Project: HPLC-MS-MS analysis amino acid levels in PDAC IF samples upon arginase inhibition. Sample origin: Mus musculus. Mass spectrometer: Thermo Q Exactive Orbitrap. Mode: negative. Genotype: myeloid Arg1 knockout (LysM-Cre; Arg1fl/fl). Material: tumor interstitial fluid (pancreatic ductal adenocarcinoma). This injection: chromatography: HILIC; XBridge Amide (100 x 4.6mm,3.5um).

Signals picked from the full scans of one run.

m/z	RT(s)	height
141.037	624	1.5e5
174.002	624	1.4e5
121.944	624	8.5e4
190.036	624	5.9e4
169.878	624	5.8e4
89.035	624	5.2e4
101.981	624	3.4e4
151.026	624	2.9e4
78.919	624	1.9e4
458.967	624	1.8e4
74.025	626	7.0e5
99.006	626	5.5e5
158.912	626	2.3e5
324.083	626	7.7e4
293.028	626	6.8e4
135.030	626	6.3e4
226.012	626	4.6e4
215.033	626	3.9e4
183.006	626	3.0e4
125.900	626	2.9e4
276.949	626	1.8e4
111.020	627	5.8e5
160.911	627	2.1e5
173.009	627	1.9e5
419.329	627	3.2e4
116.935	627	2.7e4
295.025	627	2.6e4
253.093	627	2.3e4
88.634	627	2.3e4
196.054	627	2.0e4
151.051	627	2.0e4
63.993	627	1.9e4
268.901	627	1.7e4
208.986	629	2.7e5
173.004	629	2.0e5
175.001	629	8.9e4
167.878	629	7.8e4
110.072	629	4.5e4
60.020	629	4.4e4
171.874	629	2.2e4
119.039	629	2.0e4
197.994	629	1.9e4
141.063	630	1.6e5
132.953	630	1.5e5
134.950	630	6.1e4
212.927	630	5.9e4
137.025	630	4.0e4
158.939	632	3.3e4
85.005	632	1.7e4
136.946	632	1.7e4
98.972	633	3.8e5
74.962	633	2.9e4
130.092	633	2.2e4
149.061	633	2.0e4
262.955	633	1.6e4
92.928	634	1.5e5
60.020	634	3.5e4
113.036	634	2.0e4
211.931	634	1.7e4
145.087	634	1.6e4
134.949	636	3.5e4
112.988	636	2.4e4
96.922	636	1.7e4
237.989	638	3.6e4
114.936	639	5.9e4
60.020	639	2.8e4
197.970	639	2.2e4
188.020	639	2.1e4
144.030	639	1.6e4
422.061	639	1.6e4
130.082	641	1.9e4
269.249	642	2.0e4
116.972	644	6.9e5
142.999	644	2.1e5
78.959	644	1.7e5
141.035	645	4.5e4
169.047	645	2.1e4
125.900	647	3.3e4
127.999	647	1.9e4
121.014	648	2.4e4
133.018	648	1.9e4
135.030	650	6.7e4
156.985	650	4.1e4
280.036	650	1.9e4
89.034	651	5.8e4
228.064	651	3.0e4
418.018	651	1.6e4
74.025	653	6.2e5
89.201	653	1.0e5
88.850	653	5.5e4
141.368	653	5.4e4
122.025	653	4.2e4
140.669	653	3.0e4
133.019	653	2.8e4
398.825	653	2.0e4
61.990	653	1.9e4
198.908	654	7.0e4
244.084	654	1.5e4
356.104	654	1.5e4
116.972	657	5.6e5
127.001	657	4.2e5
99.971	657	4.6e4
100.969	657	3.2e4
122.985	657	2.8e4
200.986	657	2.2e4
138.056	657	1.8e4
157.044	657	1.6e4
105.960	657	1.6e4
168.043	659	5.1e5
96.976	659	2.8e5
176.949	659	1.6e5
238.911	659	5.1e4
236.916	659	4.5e4
178.843	659	3.7e4
223.997	659	3.1e4
234.920	659	3.0e4
180.941	659	2.0e4
220.032	659	2.0e4
294.941	659	2.0e4
177.949	659	1.9e4
220.996	659	1.9e4
290.903	659	1.8e4
85.008	659	1.7e4
254.974	659	1.7e4
158.993	660	1.9e5
178.945	660	1.5e5
135.030	660	6.2e4
114.936	660	5.2e4
218.035	660	4.9e4
174.947	660	3.7e4
60.020	660	3.5e4
180.840	660	3.3e4
214.922	660	3.2e4
296.937	660	2.6e4
130.023	660	2.4e4
298.932	660	2.3e4
121.013	660	2.3e4
179.945	660	1.7e4
89.035	662	5.1e4
125.900	662	3.9e4
241.217	662	1.8e4
145.014	663	7.4e4
168.991	663	1.7e4
277.181	663	1.6e4
112.052	665	7.6e5
111.020	665	5.8e5
87.009	665	3.4e5
78.959	665	1.7e5
194.947	665	4.1e4
122.025	665	4.0e4
292.899	665	1.6e4
155.008	665	1.6e4
151.051	665	1.6e4
157.997	665	1.6e4
228.993	666	1.5e5
89.002	666	1.1e5
137.024	666	3.1e4
60.020	666	3.0e4
340.057	666	3.0e4
119.039	666	2.4e4
99.045	666	1.9e4
96.960	666	1.9e4
127.998	666	1.6e4
89.034	668	5.9e4
89.044	668	4.8e4
228.000	668	3.4e4
141.036	668	2.5e4
211.931	668	1.9e4
123.027	668	1.7e4
151.040	668	1.6e4
141.063	670	3.1e4
135.030	671	4.9e4
268.779	671	3.5e4
136.101	671	3.5e4
132.954	671	3.0e4
140.035	671	2.2e4
120.035	671	1.9e4
215.015	671	1.7e4
97.973	671	1.6e4
226.996	673	4.6e5
176.843	673	4.9e4
156.985	673	3.2e4
270.935	673	1.7e4
100.040	673	1.4e4
165.067	676	1.7e4
140.012	677	6.3e5
89.034	677	6.8e4
140.973	677	3.6e4
89.418	677	2.2e4
61.990	677	1.8e4
157.062	677	1.8e4
122.000	677	1.6e4
292.946	677	1.5e4
112.052	679	7.1e5
155.008	679	1.8e4
127.999	679	1.7e4
111.020	680	5.1e5
254.015	680	4.3e4
209.989	680	2.0e4
278.929	680	1.5e4
